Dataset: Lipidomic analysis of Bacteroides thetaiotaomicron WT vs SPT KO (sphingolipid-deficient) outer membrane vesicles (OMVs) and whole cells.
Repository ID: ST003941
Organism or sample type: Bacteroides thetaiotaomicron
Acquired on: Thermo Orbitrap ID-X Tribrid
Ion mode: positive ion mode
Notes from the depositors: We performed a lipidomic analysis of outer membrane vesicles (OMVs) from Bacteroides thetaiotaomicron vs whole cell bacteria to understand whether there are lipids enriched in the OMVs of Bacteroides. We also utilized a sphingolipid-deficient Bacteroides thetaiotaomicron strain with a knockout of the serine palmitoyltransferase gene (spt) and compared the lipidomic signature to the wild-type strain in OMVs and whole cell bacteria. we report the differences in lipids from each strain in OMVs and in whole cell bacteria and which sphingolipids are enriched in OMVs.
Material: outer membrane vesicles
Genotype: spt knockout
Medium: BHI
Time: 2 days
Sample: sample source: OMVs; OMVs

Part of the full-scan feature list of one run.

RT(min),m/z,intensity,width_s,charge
10.23,522.525,6.0e4,4,-
10.24,527.480,1.6e5,3,1
10.24,505.498,8.9e4,3,1
10.31,515.480,1.1e5,5,1
10.31,493.498,5.9e4,3,-
10.34,553.496,7.4e4,3,1
10.34,698.255,7.0e4,2,1
10.35,718.669,5.7e4,5,1
10.36,614.814,5.4e4,19,-
10.37,649.661,2.6e5,4,1
10.38,749.549,1.1e5,3,1
10.38,671.643,9.8e4,3,1
10.38,744.593,7.2e4,3,1
10.38,537.536,5.9e4,42,-
10.40,1067.644,6.1e4,2,1
10.42,541.496,1.1e5,5,1
10.42,536.540,5.6e4,4,-
10.43,519.514,5.1e4,5,1
10.48,1012.305,5.8e4,3,1
10.48,922.291,1.0e5,2,1
10.50,402.853,7.7e4,134,-
10.52,793.496,5.5e4,14,-
10.54,529.495,1.7e5,5,1
10.55,507.514,9.1e4,4,1
10.56,791.496,2.2e5,15,1
10.56,617.548,5.8e4,3,1
10.57,1146.326,1.2e5,2,1
10.57,612.593,5.3e4,3,-
10.59,691.426,4.9e4,15,-
10.61,717.601,5.7e4,5,-
10.61,550.556,2.0e5,3,1
10.62,533.529,1.9e5,3,1
10.62,726.483,4.9e4,17,-
10.63,746.700,6.2e4,4,1
10.65,731.438,5.6e4,16,-
10.69,689.428,2.3e5,15,1
10.69,667.446,8.1e4,15,1
10.69,882.722,6.0e4,3,1
10.71,543.511,1.2e5,6,1
10.71,576.571,5.7e4,4,-
10.72,532.811,6.7e4,63,-
10.72,743.616,6.5e4,5,1
10.73,521.529,7.2e4,5,-
10.73,581.527,6.2e4,5,1
10.73,677.692,8.6e4,3,1
10.73,464.823,6.7e4,74,-
10.73,738.661,6.2e4,5,-
10.78,569.527,1.2e5,5,1
10.78,547.545,6.1e4,5,-
10.79,805.511,6.4e4,17,1
10.79,564.572,7.0e4,5,-
10.84,953.302,4.9e4,2,-
10.86,769.632,1.2e5,4,1
10.86,896.737,4.9e4,4,-
10.86,764.677,9.7e4,4,1
10.86,819.791,6.8e4,5,1
10.88,752.677,8.9e4,5,1
10.88,1086.323,6.3e4,3,1
10.89,757.632,1.2e5,4,1
10.90,996.309,7.5e4,3,1
10.92,356.352,2.2e5,42,1
10.92,740.677,8.0e4,6,1
10.93,557.527,1.9e5,5,1
10.93,1220.346,1.1e5,2,1
10.93,745.632,8.6e4,6,1
10.93,552.572,4.9e4,6,-
10.94,535.545,9.0e4,5,1
10.96,774.731,6.0e4,3,1
10.99,583.543,2.1e5,4,1
10.99,795.648,9.7e4,4,1
10.99,790.692,7.1e4,4,1
10.99,578.587,1.4e5,4,1
10.99,561.561,1.1e5,4,1
11.01,778.692,1.5e5,4,1
11.01,783.648,1.8e5,4,1
11.03,870.739,4.9e4,10,-
11.04,458.348,1.7e5,50,-
11.05,766.692,2.0e5,5,1
11.05,771.648,2.6e5,4,1
11.07,755.696,7.0e4,5,-
11.07,875.695,5.7e4,9,1
11.07,459.351,4.9e4,37,-
11.07,425.215,1.4e5,46,-
11.08,759.648,1.6e5,5,1
11.09,754.692,1.5e5,4,-
11.09,571.543,1.4e5,4,1
11.09,414.322,1.1e5,45,-
11.09,549.561,8.7e4,4,-
11.09,609.558,5.2e4,5,1
11.09,403.233,6.6e4,28,-
11.14,809.664,1.0e5,5,1
11.14,804.708,8.6e4,5,1
11.14,592.603,5.6e4,6,-
11.16,360.865,1.1e5,192,-
11.16,441.320,4.9e4,7,-
11.16,847.823,1.1e5,5,1
11.17,597.558,9.0e4,4,1
11.18,792.708,3.4e5,4,1
11.19,232.928,5.6e4,14,-
11.20,780.708,3.3e5,4,1
11.20,709.493,1.3e5,15,1
11.20,370.295,8.2e4,39,-
11.21,768.530,1.0e5,16,-
11.21,502.374,1.0e5,51,-
11.21,546.400,6.6e4,39,-
11.21,397.295,6.3e4,42,-
11.21,726.519,4.8e4,13,-
11.22,324.893,2.7e5,312,-
11.22,723.508,6.8e4,16,1
11.23,413.266,5.0e4,36,-
11.24,768.708,2.7e5,4,1
11.24,773.663,2.6e5,5,1
11.26,773.485,1.3e5,16,1
11.26,769.532,7.7e4,15,-
11.26,1161.343,6.5e4,2,-
11.26,1160.342,5.1e4,2,-
11.26,1294.363,9.3e4,2,1
11.28,434.869,7.4e4,76,-
11.28,1070.328,7.3e4,2,1
11.29,823.679,2.3e5,4,1
11.29,838.759,6.2e4,11,-
11.29,903.727,5.3e4,6,-
11.30,818.724,2.5e5,5,1
11.30,585.558,9.4e4,7,1
11.30,846.293,4.9e4,2,-
11.31,558.810,1.1e5,114,-
11.31,563.576,5.4e4,7,-
11.34,589.592,6.5e4,5,-
11.35,611.574,1.4e5,4,1
11.35,606.619,9.3e4,4,1
11.35,572.826,8.8e4,135,1
11.35,232.928,6.9e4,10,-
11.35,671.668,5.0e4,7,-
11.36,392.881,1.8e5,253,-
11.37,276.938,8.0e4,58,-
11.37,428.852,1.7e5,197,-
11.37,901.747,1.1e5,4,1
11.38,864.537,7.1e4,11,1
11.38,496.839,1.1e5,111,-
11.38,762.773,6.3e4,38,-
11.40,654.332,1.1e5,224,-
11.40,694.785,8.1e4,41,-
11.40,784.731,6.6e4,6,-
11.41,789.687,7.8e4,5,-
11.42,832.740,1.8e5,6,1
11.42,901.726,9.7e4,5,1
11.42,849.695,5.8e4,7,1
11.42,896.771,5.5e4,3,-
11.44,837.695,2.0e5,5,1
11.44,863.535,1.1e5,17,-
11.44,270.921,2.5e5,301,-
11.45,528.856,5.9e4,84,-
11.45,542.871,5.5e4,18,-
11.45,955.757,5.3e4,5,-
11.46,599.574,9.3e4,4,1
11.46,594.618,4.9e4,5,-
11.47,226.952,8.9e4,66,-
11.47,875.854,5.2e4,5,-
11.49,730.756,4.9e4,30,-
11.49,477.858,4.8e4,5,-
11.50,829.668,6.3e4,3,-
11.50,1232.003,5.1e4,2,-
11.51,284.937,9.4e4,159,-
11.52,232.928,6.3e4,5,-
11.55,877.726,1.5e5,5,1
11.55,872.771,1.1e5,3,1
11.55,426.856,5.1e4,68,-
11.56,846.755,2.5e5,8,1
11.56,789.689,9.4e4,3,1
11.56,784.734,5.2e4,3,-
11.57,851.710,3.2e5,5,1
11.57,1369.384,9.9e4,2,1
11.57,1368.383,6.6e4,2,-
11.58,232.928,6.7e4,3,-
11.59,256.906,2.6e5,304,-
11.59,708.801,5.5e4,42,-
11.60,564.827,9.1e4,57,-
11.60,756.755,8.8e4,51,-
11.60,1235.362,7.4e4,2,1
11.60,1234.361,5.9e4,2,-
11.61,590.826,1.3e5,168,-
11.62,578.843,5.4e4,17,-
11.62,475.297,5.7e4,41,-
11.62,843.684,5.5e4,3,1
11.63,898.786,1.9e5,3,1
11.63,652.515,5.4e4,87,-
11.64,903.741,2.3e5,3,1
11.64,613.589,8.2e4,5,1
11.64,1144.348,5.1e4,3,-
11.64,924.823,4.9e4,4,1
11.64,929.778,1.8e5,5,1
11.64,1146.347,7.8e4,2,-
11.65,1101.341,5.7e4,2,1
11.65,553.845,5.0e4,4,-
11.66,369.352,1.2e5,3,1
11.67,645.558,2.3e5,3,1
11.67,668.785,5.4e4,18,-
11.67,634.650,5.3e4,5,-
11.69,1201.895,6.9e4,6,1
11.70,865.725,1.6e5,5,1
11.70,220.945,5.0e4,48,-
11.71,860.770,1.3e5,6,1
11.71,232.928,6.9e4,10,-
11.72,336.886,4.9e4,22,-
11.73,677.786,5.4e4,11,-
11.73,886.713,4.9e4,26,-
11.75,512.416,4.9e4,45,-
11.76,671.574,8.6e4,3,1
11.78,874.786,2.7e5,7,1
11.78,626.797,1.1e5,101,-
11.78,232.928,7.8e4,2,-
11.79,627.605,5.3e4,5,-
11.79,428.911,5.1e4,31,-
11.81,490.822,1.1e5,151,-
11.81,680.828,5.5e4,27,-
11.82,665.796,4.9e4,19,-
11.82,587.818,4.8e4,18,-
11.83,750.738,5.7e4,60,-
11.83,905.582,1.2e5,19,-
11.84,669.787,5.2e4,42,-
11.86,900.802,2.9e5,3,1
11.86,906.584,8.4e4,15,-
11.86,655.336,5.0e4,42,-
11.86,232.928,8.3e4,6,-
11.88,867.741,2.3e5,6,1
11.88,862.786,2.2e5,5,1
11.88,1352.372,1.3e5,9,1
11.88,1350.372,9.8e4,9,-
11.88,620.780,9.1e4,81,-
11.88,1443.402,6.7e4,2,1
11.90,1351.373,1.3e5,9,-
11.90,770.772,6.8e4,21,-
11.90,1354.370,6.7e4,9,1
11.91,232.928,8.5e4,2,-
11.92,717.776,5.1e4,4,-
11.92,957.810,1.3e5,4,1
11.94,597.809,5.0e4,22,-
11.94,947.593,4.9e4,25,-
11.95,647.574,6.3e4,3,-
11.95,1310.379,5.0e4,2,-
11.96,672.829,5.7e4,104,-
11.97,843.742,2.1e5,5,1
11.97,587.549,6.9e4,10,-
11.97,888.801,6.5e4,6,-
11.98,838.786,2.0e5,5,1
11.98,893.757,7.8e4,7,1
11.98,663.770,5.0e4,28,-
11.99,1232.937,5.7e4,7,1
11.99,1215.910,8.2e4,11,1
11.99,762.774,6.2e4,33,-
12.00,897.734,4.9e4,10,-
12.01,737.775,5.5e4,5,-
12.01,799.746,4.9e4,5,-
12.03,665.796,5.0e4,5,-
12.03,578.843,5.0e4,14,-
12.04,673.589,2.1e5,3,1
12.04,676.789,5.2e4,4,-
12.04,668.635,4.9e4,2,-
12.05,369.352,1.0e5,3,-
12.07,232.928,1.1e5,9,-
12.07,869.757,2.0e5,5,-
12.07,649.788,5.0e4,13,-
12.08,864.802,1.5e5,5,1
12.08,699.791,5.0e4,30,-
12.09,688.768,8.5e4,70,-
12.10,875.668,3.1e5,3,1
12.10,870.713,1.5e5,2,1
12.10,745.776,6.4e4,2,-
12.10,300.914,5.3e4,24,-
12.10,870.760,1.1e5,6,1
12.10,276.938,5.1e4,31,-
12.10,954.701,5.1e4,5,-
12.12,232.928,9.4e4,3,-
12.13,613.817,5.4e4,10,-
12.13,440.872,4.9e4,34,-
12.14,857.757,2.9e5,4,1
12.14,579.823,5.1e4,8,-
12.14,852.802,2.4e5,3,1
12.14,824.742,8.2e4,16,-
12.14,232.928,7.1e4,2,-
12.14,662.788,6.2e4,5,-
12.14,563.815,5.2e4,13,-
12.14,511.836,4.9e4,2,-
12.16,859.763,6.5e4,2,-
12.17,890.817,8.4e4,5,1
12.17,918.729,6.4e4,13,-
12.17,946.708,5.1e4,4,-
12.18,895.772,8.8e4,4,-
12.18,275.164,6.2e4,154,-
12.19,553.824,5.2e4,13,-
12.20,604.817,5.0e4,7,-
12.20,566.823,5.0e4,21,-
12.21,730.776,6.8e4,20,-
12.21,896.776,5.6e4,8,-
12.21,669.787,5.8e4,41,-
12.21,557.840,5.2e4,8,-
12.21,533.812,5.0e4,56,-
12.22,757.757,5.5e4,39,-
12.23,878.817,1.6e5,5,1
12.23,232.928,1.0e5,5,-
12.23,883.773,1.7e5,5,1
12.23,659.287,9.3e4,107,-
12.23,1247.955,6.4e4,16,-
12.23,665.796,5.3e4,14,-
12.24,634.796,7.4e4,27,-
12.25,876.741,5.6e4,8,-
12.25,719.776,4.9e4,9,-
12.25,727.767,4.9e4,11,-
12.26,1246.951,6.5e4,14,-
12.26,586.831,5.1e4,17,-
12.27,232.928,9.6e4,2,-
12.29,232.928,8.1e4,2,-
12.29,683.803,5.1e4,6,-
12.30,761.761,5.8e4,12,-
12.31,1229.926,8.2e4,17,-
12.31,615.814,6.3e4,5,-
12.31,690.789,5.4e4,16,-
12.31,635.799,5.3e4,11,-
12.32,871.773,7.7e4,6,1
12.32,954.700,5.4e4,12,-
12.32,866.817,7.3e4,5,1
12.32,696.782,4.8e4,16,-
12.33,909.788,1.7e5,4,1
12.33,232.928,9.3e4,3,-
12.33,547.827,5.0e4,24,-
12.34,904.833,1.2e5,4,1
12.34,663.770,5.3e4,23,-
12.36,1230.929,7.9e4,16,-
12.36,518.843,5.0e4,14,-
12.37,1498.410,6.5e4,14,-
12.38,920.710,5.9e4,8,-
12.38,558.868,5.1e4,19,-
12.38,799.746,5.3e4,26,-
12.38,652.855,5.0e4,18,-
12.39,579.823,6.0e4,20,-
12.40,1294.382,5.9e4,2,-
12.40,717.776,5.1e4,3,-
12.40,532.830,5.0e4,30,-
12.40,530.896,4.8e4,11,-
12.40,764.754,5.4e4,9,-
12.41,232.928,8.2e4,4,-
12.41,1499.410,9.5e4,14,-
12.41,733.785,4.9e4,7,-
12.42,897.788,6.4e4,9,-
12.42,935.804,5.5e4,5,1
12.43,708.750,5.5e4,31,-
12.43,980.700,5.3e4,6,-
12.43,649.788,4.8e4,11,-
12.43,232.928,1.1e5,4,-
12.43,676.788,5.5e4,11,-
12.45,601.799,5.4e4,66,-
12.45,647.811,5.0e4,2,-
12.48,880.833,1.5e5,4,-
12.48,511.835,5.0e4,13,-
12.49,690.789,6.5e4,4,-
12.49,886.712,5.1e4,3,-
12.49,885.788,1.8e5,4,1
12.49,403.854,6.6e4,56,-
12.49,731.757,5.1e4,11,-
12.50,881.836,1.1e5,4,-
12.50,876.741,5.3e4,11,-
12.52,202.934,1.2e5,159,-
12.52,533.812,5.6e4,32,-
12.52,726.802,5.5e4,5,-
12.53,920.710,5.3e4,5,-
12.53,745.774,5.0e4,2,-
12.53,232.928,1.1e5,3,-
12.53,730.775,6.0e4,7,-
12.53,651.810,5.5e4,3,-
12.53,557.840,5.0e4,13,-
12.54,381.898,6.4e4,17,-
12.54,514.844,5.2e4,4,-
12.56,683.782,6.2e4,2,-
12.56,802.787,6.6e4,20,-
12.57,1261.971,7.5e4,14,-
12.57,675.788,5.8e4,22,-
12.58,232.928,1.0e5,3,-
12.58,662.788,6.0e4,20,-
12.58,708.802,5.7e4,16,-
12.58,552.837,5.5e4,3,-
12.58,876.742,5.1e4,17,-
12.59,1243.942,1.0e5,14,-
12.59,1111.924,6.0e4,4,1
12.59,529.462,5.9e4,4,-
12.59,912.808,5.4e4,9,-
12.59,900.731,5.0e4,3,-
12.60,1057.917,5.3e4,2,-
12.61,761.761,6.1e4,18,-
12.61,587.549,5.7e4,11,-
12.62,232.928,1.2e5,4,-
12.63,695.786,5.0e4,20,-
12.64,1244.945,6.7e4,17,-
12.65,305.912,5.2e4,45,-
12.66,709.782,5.6e4,5,-
12.67,640.814,6.6e4,21,-
12.67,583.823,5.8e4,7,-
12.68,232.928,9.5e4,2,-
12.68,795.755,5.0e4,8,-
12.68,617.816,4.9e4,9,-
12.69,1260.967,6.7e4,16,-
